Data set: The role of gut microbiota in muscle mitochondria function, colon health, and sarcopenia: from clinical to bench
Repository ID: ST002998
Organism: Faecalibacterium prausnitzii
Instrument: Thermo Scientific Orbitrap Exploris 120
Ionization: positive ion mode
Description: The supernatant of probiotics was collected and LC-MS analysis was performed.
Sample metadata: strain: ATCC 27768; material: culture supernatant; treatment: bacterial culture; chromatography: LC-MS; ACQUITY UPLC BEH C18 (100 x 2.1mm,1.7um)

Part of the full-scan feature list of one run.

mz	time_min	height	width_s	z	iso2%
287.1	1.96	7.4e5	3	-	-
731.4	1.96	5.5e5	5	-	-
522.3	1.96	5.2e5	5	-	-
288.2	1.96	4.8e5	7	-	-
367.2	1.96	3.7e5	3	-	-
711.4	1.96	3.3e5	3	-	-
151.1	1.96	3.1e5	5	-	-
554.4	1.96	3.0e5	6	-	-
272.2	1.96	2.8e5	9	-	-
244.1	1.96	2.4e5	9	-	-
586.4	1.97	3.3e6	3	1	-
564.3	1.97	2.0e6	3	1	-
544.4	1.97	1.8e6	3	1	-
338.2	1.97	1.0e6	5	-	-
524.3	1.97	7.9e5	6	-	-
192.1	1.97	7.1e5	4	-	-
639.4	1.97	6.9e5	4	1	-
694.4	1.97	6.4e5	10	-	-
709.4	1.97	4.0e5	13	1	-
618.4	1.97	3.5e5	3	-	-
512.3	1.97	3.5e5	4	-	-
432.2	1.97	3.4e5	5	-	-
751.4	1.97	3.3e5	8	-	-
74.6	1.97	2.3e5	12	-	-
620.4	1.98	2.5e6	3	1	-
181.1	1.98	1.8e6	5	-	-
354.1	1.98	1.8e6	4	-	-
598.3	1.98	1.4e6	3	1	-
350.2	1.98	1.1e6	4	-	-
463.2	1.98	1.1e6	5	-	-
398.2	1.98	9.6e5	15	1	-
507.3	1.98	7.3e5	7	1	-
271.1	1.98	7.0e5	5	-	-
546.4	1.98	5.5e5	10	-	-
574.4	1.98	5.4e5	5	-	-
136.1	1.98	4.4e5	4	-	-
110.1	1.98	4.3e5	5	-	-
478.3	1.98	3.4e5	9	-	-
699.5	1.98	2.8e5	10	-	-
164.1	1.98	2.5e5	7	-	-
